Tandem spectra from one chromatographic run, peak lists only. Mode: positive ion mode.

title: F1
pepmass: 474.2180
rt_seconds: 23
mz: [86.097,87.100,91.040,97.028,127.040,132.102,133.062,133.105,145.049,163.059]
intensity: [389,23,18,17,16,1000,16,111,76,34]

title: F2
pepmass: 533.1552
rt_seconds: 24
mz: [182.034,191.038,200.042,263.060,272.066,279.040,281.071,321.048,353.091,362.097]
intensity: [218,306,165,240,423,106,207,131,411,1000]

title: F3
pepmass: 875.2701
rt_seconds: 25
mz: [281.074,353.091,362.097,363.099,364.094,533.156,533.654,534.157]
intensity: [18,60,1000,94,23,122,44,18]

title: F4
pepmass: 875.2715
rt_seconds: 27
mz: [272.061,281.070,353.092,362.097,363.098,364.094,533.155,533.651,534.154]
intensity: [14,18,51,1000,81,25,107,41,24]

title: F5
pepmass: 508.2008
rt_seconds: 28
mz: [103.053,120.080,121.083,131.050,149.058,163.059,166.085,167.057,167.088,365.106]
intensity: [40,1000,84,52,87,70,600,92,62,100]

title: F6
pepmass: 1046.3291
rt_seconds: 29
mz: [163.058,325.113,343.126,362.096,363.099,364.095,365.104,533.152,533.654,534.156]
intensity: [78,89,47,1000,93,49,193,490,208,96]

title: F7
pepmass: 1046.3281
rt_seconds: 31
mz: [163.061,325.114,343.123,362.096,363.098,364.092,365.107,533.154,533.655,534.154]
intensity: [62,59,38,1000,71,30,183,476,188,65]

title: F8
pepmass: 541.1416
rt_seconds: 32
mz: [145.051,174.973,276.999,289.004,295.010,319.007,337.022,361.078,379.033,397.042]
intensity: [209,132,1000,201,181,137,153,188,281,201]

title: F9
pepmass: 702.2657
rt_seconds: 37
mz: [127.039,145.049,163.060,272.065,281.069,325.113,353.093,362.095,363.096,365.103]
intensity: [40,115,390,98,74,186,182,1000,70,127]

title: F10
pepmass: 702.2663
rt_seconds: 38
mz: [127.039,145.049,163.061,272.063,281.071,325.112,353.092,362.097,363.098,365.103]
intensity: [48,113,323,74,73,135,139,1000,95,139]

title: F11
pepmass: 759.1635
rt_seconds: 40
mz: [261.032,279.042,321.050,362.094,393.073,417.044,435.057,437.054,483.103,603.147]
intensity: [227,513,625,141,192,661,496,180,1000,497]

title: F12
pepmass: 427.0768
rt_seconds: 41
mz: [170.997,185.012,189.008,191.039,201.009,219.013,237.027,261.029,279.036,321.045]
intensity: [240,149,251,275,172,208,152,1000,809,165]

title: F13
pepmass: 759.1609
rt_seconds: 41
mz: [261.024,279.045,321.049,393.072,417.047,435.057,483.104,484.106,603.145,604.153]
intensity: [221,335,540,152,337,631,1000,167,393,91]

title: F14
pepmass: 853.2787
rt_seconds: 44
mz: [204.090,292.028,362.102,365.105,366.136,400.080,508.174,511.163,512.165,527.089]
intensity: [47,50,53,276,70,52,49,1000,287,52]

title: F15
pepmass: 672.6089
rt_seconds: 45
mz: [191.038,263.059,272.064,279.037,281.070,344.085,353.093,362.097,363.109,483.101]
intensity: [249,243,475,200,238,297,173,1000,210,182]

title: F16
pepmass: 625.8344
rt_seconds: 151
mz: [476.989,477.990,540.007,541.006,541.052,558.020,559.027,622.028,623.032,624.034]
intensity: [30,52,61,80,45,34,40,276,1000,265]

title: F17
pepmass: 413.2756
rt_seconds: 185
mz: [86.100,183.148,184.151,203.136,211.145,217.024,250.157,288.010,300.189,339.219]
intensity: [128,1000,108,221,767,74,106,82,163,108]

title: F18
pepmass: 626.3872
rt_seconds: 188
mz: [169.132,197.127,325.188,495.287,541.003,559.010,622.025,623.030,624.036,626.384]
intensity: [149,133,128,88,142,77,74,1000,463,152]

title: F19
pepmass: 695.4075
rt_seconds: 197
mz: [183.149,208.108,209.091,211.144,337.150,342.241,354.178,677.400,678.395,695.412]
intensity: [494,784,364,356,1000,565,415,878,383,381]

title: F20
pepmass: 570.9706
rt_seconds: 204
mz: [110.073,183.149,205.117,211.142,282.180,334.189,365.208,413.731,448.233,519.267]
intensity: [293,1000,208,816,402,187,748,351,199,313]

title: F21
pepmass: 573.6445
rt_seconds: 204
mz: [110.072,183.148,205.116,211.142,252.110,282.180,365.204,413.732,478.295,519.269]
intensity: [351,1000,285,521,470,354,519,284,204,411]

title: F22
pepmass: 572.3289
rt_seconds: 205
mz: [110.071,183.149,211.145,252.112,308.183,365.206,413.733,414.232,448.231,519.266]
intensity: [340,1000,732,275,274,648,202,185,187,265]

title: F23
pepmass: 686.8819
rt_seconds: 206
mz: [119.082,183.149,195.076,211.143,230.113,252.107,282.181,365.206,365.703,448.231]
intensity: [727,719,623,489,1000,401,346,321,326,381]

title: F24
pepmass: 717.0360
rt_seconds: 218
mz: [110.071,155.093,221.098,249.100,266.124,267.126,361.196,379.208,705.358,717.032]
intensity: [949,347,129,190,368,150,202,218,138,1000]

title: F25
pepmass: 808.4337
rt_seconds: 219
mz: [169.132,197.126,211.142,280.166,365.206,448.227,476.237,578.266,691.353,729.407]
intensity: [659,747,771,879,707,1000,844,839,929,865]

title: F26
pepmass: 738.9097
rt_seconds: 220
mz: [183.150,198.126,211.144,226.117,244.164,340.188,584.304,584.811,600.261,738.913]
intensity: [297,207,657,607,1000,318,354,214,236,817]

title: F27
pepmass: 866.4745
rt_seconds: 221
mz: [211.143,261.126,298.175,360.190,415.256,426.234,589.296,659.855,764.913,866.472]
intensity: [229,290,182,185,225,175,337,167,177,1000]

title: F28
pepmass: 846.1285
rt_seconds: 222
mz: [169.133,183.148,280.168,282.181,448.229,532.779,533.278,572.327,729.402,804.435]
intensity: [734,1000,789,692,797,886,823,757,900,942]

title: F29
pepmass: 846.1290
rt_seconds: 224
mz: [169.133,183.149,205.116,211.143,228.135,280.165,448.230,691.349,729.408,804.435]
intensity: [617,707,947,933,638,628,664,710,614,1000]

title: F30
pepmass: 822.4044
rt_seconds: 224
mz: [199.109,233.130,234.136,261.122,318.145,483.224,484.225,554.294,596.315,822.403]
intensity: [131,301,108,347,134,1000,394,87,93,414]

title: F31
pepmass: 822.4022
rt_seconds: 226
mz: [209.089,227.107,233.126,234.129,261.122,316.188,318.143,483.223,484.225,822.403]
intensity: [166,135,312,96,458,133,195,1000,422,419]

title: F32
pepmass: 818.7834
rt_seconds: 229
mz: [169.133,171.149,197.128,198.123,199.144,226.118,227.107,312.229,340.188,752.404]
intensity: [260,634,235,241,1000,716,235,171,190,162]

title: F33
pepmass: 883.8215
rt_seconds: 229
mz: [169.133,197.131,205.117,280.165,298.176,426.234,572.328,589.322,729.407,862.482]
intensity: [505,562,479,1000,563,555,577,491,643,599]

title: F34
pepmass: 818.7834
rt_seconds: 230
mz: [169.133,171.148,197.128,198.124,199.144,226.118,227.101,312.229,340.185,752.402]
intensity: [322,612,230,207,1000,667,277,172,206,143]

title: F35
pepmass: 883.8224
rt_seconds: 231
mz: [169.134,183.148,197.130,199.181,211.144,230.114,280.164,729.403,804.429,862.472]
intensity: [723,642,726,848,853,592,854,1000,578,723]

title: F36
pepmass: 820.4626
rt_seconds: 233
mz: [198.122,199.143,226.117,226.157,354.177,355.177,606.327,660.349,661.344,759.415]
intensity: [482,392,839,307,508,314,538,1000,358,363]

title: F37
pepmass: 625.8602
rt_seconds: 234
mz: [226.118,261.120,354.175,453.245,478.996,540.008,541.008,622.030,623.032,624.033]
intensity: [66,59,82,50,57,51,128,385,1000,250]

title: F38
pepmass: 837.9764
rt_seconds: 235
mz: [169.133,171.148,197.129,199.144,226.119,244.164,312.227,584.305,682.363,682.870]
intensity: [382,578,339,1000,669,572,359,669,448,323]

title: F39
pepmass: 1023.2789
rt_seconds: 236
mz: [126.053,138.055,168.065,186.075,204.086,211.144,366.139,367.146,598.321,729.399]
intensity: [170,581,507,238,426,85,1000,146,89,89]

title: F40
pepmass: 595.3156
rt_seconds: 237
mz: [183.151,211.144,226.118,233.127,330.140,342.237,424.695,460.216,467.237,512.253]
intensity: [915,428,1000,331,229,354,267,492,302,255]

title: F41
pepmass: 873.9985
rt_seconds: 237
mz: [169.135,171.149,199.144,226.121,312.228,315.203,619.830,717.884,718.383,774.425]
intensity: [454,444,1000,649,473,463,471,440,345,384]

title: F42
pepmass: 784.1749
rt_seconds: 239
mz: [169.133,183.149,205.119,226.081,243.108,252.106,280.167,372.152,485.237,729.402]
intensity: [460,588,419,587,958,639,578,1000,606,503]

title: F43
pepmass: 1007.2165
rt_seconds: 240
mz: [205.117,258.108,280.164,298.176,371.191,426.234,572.323,729.404,784.940,862.480]
intensity: [535,754,1000,537,630,660,705,546,554,797]

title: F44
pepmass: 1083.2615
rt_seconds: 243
mz: [280.166,426.235,448.229,485.238,572.326,784.941,785.443,839.951,862.477,1083.255]
intensity: [603,753,587,888,851,704,688,762,1000,713]

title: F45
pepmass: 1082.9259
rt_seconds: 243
mz: [197.128,230.113,298.173,426.234,485.236,572.326,598.315,784.940,785.443,862.480]
intensity: [689,656,752,869,789,672,624,770,678,1000]

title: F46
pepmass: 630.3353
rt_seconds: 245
mz: [147.077,183.147,229.121,233.129,244.129,261.124,318.146,437.214,465.211,550.298]
intensity: [275,249,127,222,1000,172,175,223,148,129]

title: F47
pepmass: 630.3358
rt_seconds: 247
mz: [147.075,183.151,201.122,229.117,233.129,244.129,261.120,318.145,437.221,465.217]
intensity: [288,148,176,177,187,1000,142,222,181,145]

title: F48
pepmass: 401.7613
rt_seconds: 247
mz: [110.071,111.073,178.135,183.149,206.128,211.139,223.156,224.157,251.151,348.205]
intensity: [684,100,204,177,131,113,1000,174,629,98]

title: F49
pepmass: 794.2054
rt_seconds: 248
mz: [226.120,226.156,323.170,354.177,383.203,400.230,606.327,660.346,661.351,759.417]
intensity: [627,219,275,335,272,199,173,1000,381,306]

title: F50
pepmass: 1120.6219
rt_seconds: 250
mz: [199.180,227.175,426.234,572.329,598.320,784.944,785.445,862.479,896.499,1120.624]
intensity: [760,752,702,605,610,961,722,1000,574,595]

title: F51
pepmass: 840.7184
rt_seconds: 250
mz: [169.135,183.148,197.127,199.181,205.117,211.145,280.165,298.177,448.230,729.404]
intensity: [840,993,569,695,794,783,1000,544,713,860]

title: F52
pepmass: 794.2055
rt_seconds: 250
mz: [226.119,226.155,243.145,323.168,354.176,383.204,648.448,660.347,661.348,759.416]
intensity: [493,162,214,164,317,184,165,1000,296,325]

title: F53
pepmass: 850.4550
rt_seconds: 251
mz: [110.070,183.148,199.179,211.145,227.177,228.134,243.108,372.148,495.287,581.298]
intensity: [351,177,1000,183,320,183,182,246,208,212]

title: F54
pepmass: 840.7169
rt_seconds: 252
mz: [169.135,183.150,205.117,211.144,252.109,280.164,448.231,519.264,598.323,729.401]
intensity: [440,576,638,411,510,1000,562,368,432,471]

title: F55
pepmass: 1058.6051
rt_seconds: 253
mz: [157.132,226.121,323.170,325.229,606.335,996.893,997.234,997.560,997.892,998.243]
intensity: [175,161,477,148,128,351,1000,674,219,243]

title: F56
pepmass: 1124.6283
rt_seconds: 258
mz: [200.138,226.116,228.133,268.165,341.218,410.240,480.314,622.389,750.448,1124.629]
intensity: [476,400,1000,281,659,674,279,255,446,414]

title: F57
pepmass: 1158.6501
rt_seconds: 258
mz: [199.182,227.174,426.235,784.942,862.474,871.007,952.535,1143.651,1144.647,1158.641]
intensity: [552,1000,358,407,585,314,359,856,641,440]

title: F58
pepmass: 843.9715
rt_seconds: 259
mz: [169.132,200.139,226.120,227.103,228.133,282.179,341.214,410.244,677.398,750.455]
intensity: [167,1000,793,171,910,280,313,303,171,180]

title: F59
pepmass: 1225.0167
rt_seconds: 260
mz: [172.108,200.104,313.187,314.190,409.242,426.274,862.486,1143.644,1218.685,1225.016]
intensity: [196,668,1000,337,288,425,327,424,212,784]

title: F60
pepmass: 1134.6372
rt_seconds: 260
mz: [226.118,323.171,388.165,436.256,487.232,511.286,922.480,997.231,997.562,997.902]
intensity: [601,427,637,565,1000,396,529,493,488,323]

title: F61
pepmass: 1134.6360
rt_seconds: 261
mz: [226.119,323.171,388.164,436.255,487.233,511.288,922.481,997.228,997.563,997.900]
intensity: [854,437,811,746,1000,411,460,707,571,437]

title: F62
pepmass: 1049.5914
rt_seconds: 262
mz: [169.133,197.128,205.119,211.142,280.166,298.177,426.235,572.333,729.403,862.481]
intensity: [607,579,825,524,862,564,746,899,731,1000]

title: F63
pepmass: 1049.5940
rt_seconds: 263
mz: [183.149,197.130,205.118,280.164,361.718,426.235,474.801,572.328,572.830,862.482]
intensity: [543,562,658,1000,577,574,478,613,550,712]

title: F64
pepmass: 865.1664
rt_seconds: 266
mz: [200.138,211.143,226.119,228.133,244.165,341.219,410.237,578.326,584.309,776.470]
intensity: [1000,208,374,778,212,399,227,172,320,191]

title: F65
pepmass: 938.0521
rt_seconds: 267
mz: [217.119,331.161,538.824,539.322,594.839,603.348,603.849,622.396,659.883,721.460]
intensity: [1000,471,258,214,182,376,209,168,379,211]

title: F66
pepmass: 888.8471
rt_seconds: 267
mz: [183.150,200.140,204.087,226.119,228.135,315.207,341.220,410.242,619.817,750.454]
intensity: [210,1000,202,675,516,310,546,191,255,249]

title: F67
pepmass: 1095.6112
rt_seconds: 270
mz: [226.119,244.130,245.131,261.125,279.127,325.185,388.163,487.228,504.244,511.297]
intensity: [313,1000,190,172,185,312,200,301,508,186]

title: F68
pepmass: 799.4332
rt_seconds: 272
mz: [226.119,229.154,233.127,340.161,453.245,578.294,579.301,628.815,685.359,786.373]
intensity: [375,216,220,1000,328,269,254,254,210,212]

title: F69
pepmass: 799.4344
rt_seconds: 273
mz: [116.069,226.119,229.154,340.161,453.245,465.208,628.826,629.322,685.360,685.859]
intensity: [390,745,493,1000,244,219,246,346,223,357]

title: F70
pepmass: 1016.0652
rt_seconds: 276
mz: [143.119,169.133,197.129,280.164,325.188,396.225,509.307,572.329,622.396,862.481]
intensity: [471,921,763,404,1000,916,397,412,390,500]

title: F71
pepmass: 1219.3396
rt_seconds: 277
mz: [409.247,410.250,426.233,522.331,784.937,862.480,893.473,1143.643,1144.658,1145.648]
intensity: [1000,482,461,371,310,432,319,508,395,260]

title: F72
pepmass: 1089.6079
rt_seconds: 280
mz: [187.108,211.145,297.160,340.160,410.238,411.246,439.254,596.343,597.339,1016.554]
intensity: [1000,357,271,233,677,231,216,539,204,301]

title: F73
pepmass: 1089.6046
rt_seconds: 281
mz: [183.147,187.108,211.144,282.177,299.209,410.239,411.245,439.256,596.339,1016.533]
intensity: [346,1000,275,191,191,526,221,206,478,226]

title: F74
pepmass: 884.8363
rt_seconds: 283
mz: [110.071,116.072,211.145,226.117,227.103,242.149,339.199,452.284,488.217,601.298]
intensity: [246,183,416,1000,450,226,130,212,168,354]

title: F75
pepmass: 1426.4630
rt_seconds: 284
mz: [226.120,260.105,388.166,436.255,487.233,488.237,716.883,922.483,923.487,1143.654]
intensity: [627,359,871,577,1000,355,343,535,409,404]

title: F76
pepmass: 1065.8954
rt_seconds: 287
mz: [147.078,211.145,226.121,227.101,244.129,245.130,318.143,437.214,465.217,550.301]
intensity: [152,83,71,84,1000,102,66,109,97,86]

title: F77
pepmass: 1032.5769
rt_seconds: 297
mz: [183.148,198.123,200.142,211.142,226.116,323.171,436.256,458.263,459.262,893.500]
intensity: [415,270,364,323,1000,251,691,692,284,364]

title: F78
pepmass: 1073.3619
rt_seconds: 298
mz: [183.149,198.123,211.146,226.118,229.153,324.177,436.253,624.372,697.375,912.558]
intensity: [419,273,310,809,1000,222,266,368,260,255]

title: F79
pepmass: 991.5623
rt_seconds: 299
mz: [155.120,166.065,183.147,197.127,211.146,226.119,227.104,227.120,339.210,507.226]
intensity: [193,213,382,258,211,1000,285,315,315,362]

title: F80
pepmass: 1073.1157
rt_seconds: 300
mz: [198.121,211.145,226.117,228.130,229.154,244.125,268.165,327.163,354.179,624.366]
intensity: [236,261,1000,202,256,376,248,286,257,279]

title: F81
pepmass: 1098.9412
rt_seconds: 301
mz: [183.148,211.141,226.118,226.153,286.143,323.174,339.199,399.225,436.252,1059.621]
intensity: [294,433,1000,247,298,296,271,276,388,255]

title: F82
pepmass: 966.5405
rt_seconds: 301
mz: [183.148,198.127,211.146,226.119,226.155,227.120,245.128,323.175,339.206,436.256]
intensity: [448,210,227,1000,215,215,179,321,177,186]

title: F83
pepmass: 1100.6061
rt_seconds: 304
mz: [171.148,183.149,198.124,211.144,226.118,229.154,257.124,339.202,507.220,511.291]
intensity: [352,387,226,335,1000,326,241,264,225,239]

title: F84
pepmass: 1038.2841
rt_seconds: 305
mz: [169.133,183.149,197.128,198.123,211.145,226.118,327.164,436.254,598.295,624.377]
intensity: [169,365,175,187,336,1000,166,229,156,210]

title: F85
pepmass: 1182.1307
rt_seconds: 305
mz: [183.148,211.145,226.119,318.145,341.184,436.256,465.211,578.291,824.459,987.525]
intensity: [280,355,1000,311,271,286,508,334,336,301]

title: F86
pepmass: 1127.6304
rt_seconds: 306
mz: [110.072,183.149,198.121,211.142,226.117,323.169,339.207,354.175,436.255,453.242]
intensity: [330,517,311,650,1000,499,296,260,328,264]

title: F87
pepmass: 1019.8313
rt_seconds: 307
mz: [169.131,183.149,197.127,203.122,211.142,226.119,229.153,323.172,339.200,507.222]
intensity: [103,173,148,156,150,311,1000,119,100,102]

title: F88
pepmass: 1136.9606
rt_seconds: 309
mz: [183.149,187.107,211.144,226.119,229.154,286.139,399.224,410.238,596.340,824.467]
intensity: [312,1000,293,479,718,303,278,540,248,280]

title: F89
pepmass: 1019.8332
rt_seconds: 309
mz: [110.072,169.135,183.149,197.126,198.124,211.143,226.118,229.154,309.152,354.181]
intensity: [134,184,146,127,170,325,526,1000,160,294]

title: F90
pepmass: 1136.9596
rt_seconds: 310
mz: [183.148,187.108,226.118,229.156,268.129,286.139,399.223,410.238,453.246,596.337]
intensity: [394,1000,829,790,382,334,262,650,294,263]

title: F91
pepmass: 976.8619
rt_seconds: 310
mz: [169.131,183.149,203.118,211.142,226.120,323.174,325.186,354.179,453.248,824.459]
intensity: [203,471,183,282,1000,196,233,224,275,191]

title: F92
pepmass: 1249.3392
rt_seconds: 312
mz: [226.119,229.152,341.168,342.237,453.246,473.241,566.325,578.297,846.961,1121.628]
intensity: [175,1000,110,132,191,125,172,87,83,75]

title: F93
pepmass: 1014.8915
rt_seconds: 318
mz: [183.148,198.122,217.133,226.117,229.153,230.156,436.254,453.249,566.326,824.474]
intensity: [194,194,203,703,1000,302,188,421,325,283]

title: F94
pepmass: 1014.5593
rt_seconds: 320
mz: [120.080,183.148,226.119,229.154,230.156,340.164,436.255,453.243,473.234,824.466]
intensity: [150,160,440,1000,157,175,208,291,161,215]

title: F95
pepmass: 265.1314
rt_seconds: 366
mz: [146.066,149.012,211.097,219.110,229.111,230.113,236.751,247.124,248.125,265.131]
intensity: [31,32,124,31,322,53,30,617,191,1000]

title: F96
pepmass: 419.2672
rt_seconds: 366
mz: [211.100,229.111,230.114,247.120,248.124,265.132,266.134,283.142,401.260,419.268]
intensity: [142,150,40,602,87,1000,85,99,32,49]

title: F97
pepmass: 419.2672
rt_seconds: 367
mz: [211.099,229.111,247.121,248.126,265.133,266.135,283.142,284.157,401.254,419.265]
intensity: [158,234,694,75,1000,88,116,31,29,28]

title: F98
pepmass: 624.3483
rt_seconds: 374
mz: [337.272,393.970,413.978,415.973,455.990,475.992,477.988,540.004,558.016,622.028]
intensity: [22,41,27,20,26,21,41,130,47,1000]

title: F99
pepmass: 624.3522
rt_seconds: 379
mz: [234.051,337.272,393.972,415.974,455.990,475.996,477.992,540.007,558.016,622.030]
intensity: [22,64,40,23,39,33,45,122,61,1000]

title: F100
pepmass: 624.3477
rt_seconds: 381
mz: [275.150,331.953,393.968,413.974,455.986,475.994,477.989,540.005,558.013,622.028]
intensity: [28,23,30,23,29,32,58,157,66,1000]

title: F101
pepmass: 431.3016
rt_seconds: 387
mz: [131.001,149.013,167.023,203.110,223.048,239.130,275.152,293.162,331.179,349.190]
intensity: [377,289,472,417,1000,305,870,277,695,741]

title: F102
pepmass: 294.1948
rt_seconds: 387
mz: [98.976,112.990,131.001,149.009,167.021,223.050,239.129,257.141,275.153,276.160]
intensity: [64,50,324,245,442,84,193,259,1000,192]

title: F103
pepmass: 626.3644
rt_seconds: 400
mz: [136.077,154.085,234.051,308.087,339.288,340.294,572.337,622.027,623.038,624.039]
intensity: [94,110,108,111,667,193,115,139,1000,246]

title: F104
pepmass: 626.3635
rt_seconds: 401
mz: [136.075,234.051,339.289,340.296,540.001,554.320,572.332,622.027,623.031,624.032]
intensity: [72,130,561,116,94,92,149,75,1000,478]

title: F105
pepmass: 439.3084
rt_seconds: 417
mz: [201.185,239.132,240.137,257.142,258.151,275.152,276.156,293.163,294.168,311.173]
intensity: [34,167,24,287,26,1000,94,388,47,39]

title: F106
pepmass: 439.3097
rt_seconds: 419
mz: [201.186,239.133,240.133,257.143,275.153,276.155,293.163,294.171,311.175,437.198]
intensity: [43,244,55,286,1000,159,434,74,60,32]

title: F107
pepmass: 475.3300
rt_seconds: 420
mz: [239.130,240.136,257.147,258.145,275.154,276.153,293.164,294.165,311.174,457.328]
intensity: [162,43,197,35,1000,107,398,70,34,21]

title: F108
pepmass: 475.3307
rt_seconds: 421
mz: [239.132,257.143,265.131,275.153,275.204,276.158,293.164,294.165,457.316,475.332]
intensity: [142,242,27,1000,33,191,372,65,36,38]

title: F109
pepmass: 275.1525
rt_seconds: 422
mz: [175.063,221.042,233.979,239.132,240.136,247.087,257.140,258.142,258.160,275.153]
intensity: [23,21,22,259,68,25,264,22,27,1000]

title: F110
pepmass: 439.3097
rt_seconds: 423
mz: [239.130,240.130,257.142,258.145,269.037,275.152,276.155,293.164,294.171,311.174]
intensity: [174,32,290,82,35,1000,180,300,88,43]

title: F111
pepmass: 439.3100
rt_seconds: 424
mz: [239.130,257.143,258.144,275.152,276.160,277.156,293.165,311.171,419.173,437.195]
intensity: [79,177,71,1000,84,34,346,30,29,33]

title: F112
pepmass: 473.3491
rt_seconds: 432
mz: [167.021,217.129,223.049,267.162,285.174,303.183,321.192,322.225,359.209,377.222]
intensity: [352,459,606,285,324,1000,198,791,695,459]

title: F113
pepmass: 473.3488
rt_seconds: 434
mz: [149.012,167.023,217.126,223.049,285.173,303.183,322.228,322.726,359.210,377.222]
intensity: [323,415,391,761,485,1000,365,286,708,333]

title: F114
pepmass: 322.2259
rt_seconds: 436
mz: [85.101,131.001,149.010,167.022,211.211,223.050,267.162,285.169,303.183,307.172]
intensity: [66,96,277,328,96,185,237,194,1000,108]

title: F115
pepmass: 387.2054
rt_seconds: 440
mz: [189.011,267.157,285.173,286.180,303.186,304.188,305.190,311.194,321.194,322.205]
intensity: [75,116,195,79,1000,123,84,114,209,145]

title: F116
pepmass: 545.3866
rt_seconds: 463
mz: [301.200,317.180,317.229,317.261,318.181,319.177,335.189,336.192,337.196,353.204]
intensity: [31,743,32,19,219,25,1000,196,31,19]

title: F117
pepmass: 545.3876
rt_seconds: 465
mz: [116.058,273.174,317.179,318.183,335.191,336.194,337.223,338.223,353.211,428.299]
intensity: [22,22,451,107,1000,99,29,22,24,21]

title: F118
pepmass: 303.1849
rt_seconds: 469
mz: [119.013,123.059,128.989,189.076,267.160,268.167,285.171,286.173,301.198,303.183]
intensity: [34,34,34,37,211,84,187,57,36,1000]

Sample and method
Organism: Homo sapiens
MS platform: maXis
Extract: methanol-water (4:1)
Material: breast milk
Clinical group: healthy
Method: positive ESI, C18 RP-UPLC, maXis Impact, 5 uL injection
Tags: breast milk, GNPS, SEED CMI
Repository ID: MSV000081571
